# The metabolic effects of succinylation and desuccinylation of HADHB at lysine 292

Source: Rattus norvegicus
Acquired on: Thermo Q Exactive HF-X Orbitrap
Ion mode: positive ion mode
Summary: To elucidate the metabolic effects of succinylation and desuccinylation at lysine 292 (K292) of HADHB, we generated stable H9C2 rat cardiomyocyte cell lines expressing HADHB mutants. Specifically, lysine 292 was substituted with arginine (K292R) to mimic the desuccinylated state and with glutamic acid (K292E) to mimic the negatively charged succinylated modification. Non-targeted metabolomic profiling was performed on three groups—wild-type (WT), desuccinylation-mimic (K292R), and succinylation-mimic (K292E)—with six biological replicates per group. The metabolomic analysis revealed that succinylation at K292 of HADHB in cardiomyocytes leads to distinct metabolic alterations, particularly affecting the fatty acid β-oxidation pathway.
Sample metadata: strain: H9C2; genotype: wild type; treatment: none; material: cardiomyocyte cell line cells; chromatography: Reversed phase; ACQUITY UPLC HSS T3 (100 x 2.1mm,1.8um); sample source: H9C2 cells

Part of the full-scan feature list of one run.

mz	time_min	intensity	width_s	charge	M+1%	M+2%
260.1681	5.24	5.3e6	4	-	-	-
235.1309	5.24	3.0e6	6	-	-	-
136.9403	5.24	9.0e5	101	-	-	-
230.1752	5.25	5.0e6	5	-	-	-
213.1492	5.25	3.9e6	3	-	-	-
216.1598	5.25	3.4e6	5	-	-	-
137.0961	5.25	2.5e6	6	-	-	-
452.1898	5.25	2.3e6	3	-	-	-
177.1270	5.25	1.8e6	9	-	-	-
280.1356	5.25	1.4e6	5	-	-	-
560.2447	5.26	2.8e6	4	-	-	-
686.5581	5.26	1.4e6	3	-	-	-
195.0649	5.28	2.4e6	9	-	-	-
838.5190	5.29	1.3e6	4	-	-	-
164.0424	5.29	1.2e6	10	-	-	-
340.1949	5.30	7.6e6	11	1	25	-
232.1903	5.30	4.2e6	4	-	-	-
219.1013	5.30	2.7e6	4	-	-	-
757.9720	5.30	2.2e6	6	2	78	-
769.4768	5.30	1.8e6	7	-	-	-
758.1003	5.30	1.8e6	6	-	-	-
681.4218	5.30	1.8e6	4	-	-	-
750.4689	5.30	9.4e5	7	-	-	-
230.2110	5.31	3.0e6	4	-	-	-
346.2041	5.31	2.5e6	6	-	-	-
752.4742	5.31	2.1e6	5	-	-	-
723.4378	5.31	1.6e6	6	-	-	-
807.5033	5.31	1.6e6	10	-	-	-
763.7309	5.31	1.5e6	4	-	-	-
180.1021	5.31	1.5e6	4	-	-	-
767.4696	5.31	1.4e6	7	-	-	-
719.4556	5.31	1.4e6	6	-	-	-
626.3831	5.31	1.3e6	4	-	-	-
670.4067	5.32	1.9e6	6	-	-	-
754.4706	5.32	1.9e6	4	-	-	-
155.1431	5.32	1.9e6	5	-	-	-
796.6239	5.32	1.8e6	5	-	-	-
635.3894	5.32	1.8e6	6	-	-	-
813.5068	5.32	1.6e6	13	-	-	-
811.4946	5.32	1.5e6	7	-	-	-
679.4129	5.32	1.4e6	8	-	-	-
813.6313	5.32	9.8e5	9	-	-	-
137.1322	5.34	3.5e6	4	-	-	-
705.2183	5.34	1.9e6	3	-	-	-
705.4393	5.34	1.8e6	5	-	-	-
734.4552	5.34	1.6e6	7	-	-	-
648.3987	5.34	1.6e6	4	-	-	-
151.1481	5.34	1.5e6	5	-	-	-
739.4646	5.34	1.5e6	4	-	-	-
680.5312	5.34	1.5e6	6	-	-	-
591.3632	5.34	1.4e6	7	-	-	-
744.4638	5.34	1.4e6	6	-	-	-
855.5175	5.34	1.3e6	7	-	-	-
759.4665	5.34	1.1e6	4	-	-	-
783.4888	5.35	1.6e6	5	-	-	-
147.0804	5.35	1.3e6	10	-	-	-
818.6347	5.35	1.1e6	4	-	-	-
700.4360	5.35	1.1e6	5	-	-	-
524.2075	5.36	7.5e6	4	1	28	-
292.1533	5.36	6.7e6	4	-	-	-
214.1805	5.36	3.8e6	10	-	-	-
774.6072	5.36	1.4e6	7	-	-	-
700.3293	5.36	1.4e6	4	-	-	-
737.4543	5.36	1.3e6	7	-	-	-
680.4209	5.37	1.6e6	5	-	-	-
275.1275	5.37	1.4e6	5	-	-	-
261.1122	5.39	3.6e6	5	-	-	-
267.1598	5.39	2.2e6	10	-	-	-
306.1703	5.39	1.9e6	4	-	-	-
229.1256	5.39	1.6e6	7	-	-	-
286.9580	5.39	1.2e6	5	-	-	-
310.1644	5.39	1.1e6	13	-	-	-
247.1330	5.39	1.1e6	13	-	-	-
302.3063	5.40	2.7e6	10	-	-	-
396.1483	5.40	2.1e6	4	-	-	-
490.2604	5.40	1.6e6	14	-	-	-
233.6572	5.40	1.5e6	9	-	-	-
313.1944	5.40	1.1e6	4	-	-	-
558.2293	5.41	1.1e7	5	1	35	-
163.0751	5.41	8.0e6	5	-	-	-
135.0808	5.41	3.5e6	5	-	-	-
133.0650	5.41	2.8e6	5	-	-	-
233.1177	5.41	1.6e6	7	-	-	-
301.0100	5.41	1.5e6	5	-	-	-
243.2071	5.41	1.2e6	5	-	-	-
425.2783	5.42	7.5e6	11	1	31	-
145.0648	5.42	4.2e6	5	-	-	-
144.1381	5.42	9.2e5	8	-	-	-
348.3109	5.44	4.8e6	8	1	22	-
177.1270	5.44	3.1e6	6	-	-	-
219.1013	5.44	2.8e6	3	-	-	-
268.1535	5.44	1.8e6	5	-	-	-
342.1740	5.44	1.3e6	5	-	-	-
536.1648	5.44	8.6e5	4	-	-	-
230.1752	5.44	8.4e5	5	-	-	-
282.1521	5.45	1.9e6	14	-	-	-
759.8453	5.45	1.7e6	8	-	-	-
332.1884	5.45	1.7e6	10	-	-	-
439.2608	5.45	1.2e6	12	-	-	-
258.2214	5.46	1.0e7	11	1	20	-
113.0964	5.46	1.5e6	6	-	-	-
276.2328	5.48	9.6e6	10	1	23	-
359.2876	5.48	7.6e6	4	1	32	-
395.3085	5.48	2.1e6	3	-	-	-
372.1655	5.48	1.6e6	4	-	-	-
380.1653	5.48	1.3e6	4	-	-	-
511.2962	5.48	1.3e6	5	-	-	-
281.1377	5.48	1.2e6	4	-	-	-
269.1749	5.48	1.0e6	13	-	-	-
209.1532	5.49	2.3e6	11	-	-	-
459.2642	5.49	2.1e6	7	-	-	-
224.0922	5.49	2.1e6	6	-	-	-
230.1357	5.50	6.3e6	10	2	31	-
168.1385	5.50	6.3e6	4	-	-	-
300.2901	5.50	3.9e6	13	-	-	-
535.1797	5.50	1.9e6	4	-	-	-
304.2848	5.50	1.6e6	10	-	-	-
159.1168	5.50	1.3e6	13	-	-	-
219.1377	5.50	8.7e5	5	-	-	-
361.1777	5.53	2.4e6	7	-	-	-
149.1324	5.53	1.8e6	17	-	-	-
99.0445	5.53	1.5e6	29	-	-	-
225.1855	5.53	1.2e6	8	-	-	-
133.1012	5.53	1.1e6	9	-	-	-
140.0020	5.53	9.9e5	14	-	-	-
354.2399	5.54	2.8e6	4	-	-	-
258.2064	5.54	1.6e6	4	-	-	-
169.1223	5.54	1.6e6	14	-	-	-
240.1963	5.54	1.5e6	3	-	-	-
431.2053	5.54	1.4e6	10	-	-	-
118.0472	5.54	1.1e6	17	-	-	-
292.2066	5.55	6.9e6	12	-	-	-
245.1164	5.55	3.7e6	4	-	-	-
263.1280	5.55	3.0e6	4	-	-	-
293.2094	5.55	2.6e6	12	-	-	-
185.1539	5.55	1.9e6	14	-	-	-
167.1435	5.55	1.6e6	6	-	-	-
275.1274	5.55	1.4e6	4	-	-	-
536.1648	5.55	1.3e6	14	-	-	-
136.9403	5.55	9.8e5	15	-	-	-
89.0239	5.55	8.6e5	10	-	-	-
301.2934	5.55	8.3e5	7	-	-	-
338.1429	5.56	6.1e6	4	1	16	-
132.0354	5.56	2.4e6	35	-	-	-
194.1177	5.56	2.1e6	14	-	-	-
217.1216	5.56	1.5e6	4	-	-	-
237.1487	5.56	1.4e6	13	-	-	-
253.1805	5.56	1.1e6	14	-	-	-
93.1408	5.56	9.8e5	12	-	-	-
549.3024	5.56	9.5e5	7	-	-	-
153.0913	5.56	8.6e5	10	-	-	-
496.2681	5.56	8.4e5	14	-	-	-
111.0397	5.57	9.3e6	185	-	-	-
122.5473	5.57	8.7e6	104	-	-	-
113.0170	5.57	4.2e6	74	-	-	-
526.3155	5.57	2.9e6	13	-	-	-
223.0962	5.57	2.5e6	7	-	-	-
239.1635	5.57	2.2e6	7	-	-	-
473.2432	5.57	2.0e6	7	-	-	-
222.0553	5.57	1.5e6	87	-	-	-
83.0667	5.57	1.3e6	7	-	-	-
153.0771	5.57	8.8e5	10	-	-	-
98.0606	5.57	8.7e5	9	-	-	-
163.1120	5.57	8.5e5	9	-	-	-
102.0384	5.57	8.4e5	4	-	-	-
109.5217	5.59	3.9e6	35	-	-	-
167.1065	5.59	1.5e6	14	-	-	-
123.0496	5.59	1.2e6	14	-	-	-
151.0966	5.59	1.1e6	13	-	-	-
140.0685	5.59	8.6e5	10	-	-	-
84.0812	5.60	7.3e6	144	-	-	-
166.1230	5.60	7.0e6	3	-	-	-
139.9878	5.60	5.6e6	74	-	-	-
152.1068	5.60	4.6e6	4	-	-	-
150.0911	5.60	4.2e6	4	-	-	-
158.9864	5.60	3.1e6	76	-	-	-
604.3242	5.60	2.6e6	15	-	-	-
296.2567	5.60	2.3e6	7	-	-	-
762.5869	5.60	2.2e6	4	-	-	-
718.5831	5.60	1.2e6	14	-	-	-
136.1121	5.60	1.0e6	20	-	-	-
295.1900	5.60	1.0e6	14	-	-	-
335.2783	5.60	9.7e5	8	-	-	-
102.0301	5.60	8.8e5	22	-	-	-
227.1261	5.61	1.1e7	7	1	12	-
132.5313	5.61	8.6e6	40	-	-	-
156.9906	5.61	8.1e6	95	-	-	-
233.1045	5.61	4.7e6	4	-	-	-
229.1329	5.61	3.3e6	6	-	-	-
129.0702	5.61	2.6e6	4	-	-	-
211.1231	5.61	1.4e6	5	-	-	-
574.3109	5.61	1.1e6	6	-	-	-
103.0587	5.61	1.0e6	21	-	-	-
106.0502	5.61	9.6e5	16	-	-	-
181.0280	5.62	8.0e6	252	-	-	-
222.1690	5.62	6.5e6	7	-	-	-
207.1742	5.62	1.2e6	16	-	-	-
108.0449	5.62	1.2e6	131	-	-	-
155.1068	5.62	1.1e6	18	-	-	-
151.1479	5.62	1.1e6	6	-	-	-
